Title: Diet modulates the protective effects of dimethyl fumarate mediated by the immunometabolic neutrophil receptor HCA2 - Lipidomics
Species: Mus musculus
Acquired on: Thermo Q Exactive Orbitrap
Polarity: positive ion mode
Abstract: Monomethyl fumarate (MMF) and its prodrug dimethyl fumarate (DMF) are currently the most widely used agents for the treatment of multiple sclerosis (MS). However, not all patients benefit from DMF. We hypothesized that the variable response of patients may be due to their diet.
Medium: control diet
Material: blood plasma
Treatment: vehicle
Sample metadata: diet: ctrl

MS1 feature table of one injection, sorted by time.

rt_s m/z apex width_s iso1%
845 768.593 7.7e5 14 53
845 656.621 6.8e5 11 38
845 818.675 4.4e5 9 57
845 786.639 4.2e5 19 40
845 638.610 1.9e5 11 34
845 627.573 1.6e5 11 45
848 809.679 2.3e5 19 -
848 914.624 2.0e5 23 47
850 506.530 2.3e5 13 44
852 804.591 9.1e6 15 50
852 802.633 8.5e6 22 50
852 840.649 2.9e6 27 54
852 826.572 2.0e6 23 52
852 848.557 1.5e6 12 60
852 824.616 1.3e6 19 44
852 916.542 7.3e5 12 53
852 984.531 6.2e5 12 53
852 663.572 5.8e5 17 46
852 862.631 4.1e5 17 -
852 773.625 3.9e5 28 -
852 892.603 3.7e5 21 60
852 1052.518 3.0e5 12 61
852 1120.506 2.1e5 12 54
852 1171.782 1.8e5 12 55
852 906.515 1.6e5 10 -
852 1188.492 1.6e5 12 65
852 931.615 1.5e5 23 52
854 825.687 9.4e5 17 55
854 878.660 2.3e5 17 -
856 870.635 2.4e6 13 52
856 862.593 8.0e5 15 49
856 857.638 6.7e5 18 59
856 884.575 6.2e5 15 55
856 888.646 5.3e5 17 -
856 864.648 3.7e5 19 55
856 799.641 2.6e5 8 -
856 952.563 2.5e5 13 -
856 815.215 2.5e5 10 58
856 833.160 1.9e5 8 82
856 890.656 1.8e5 14 -
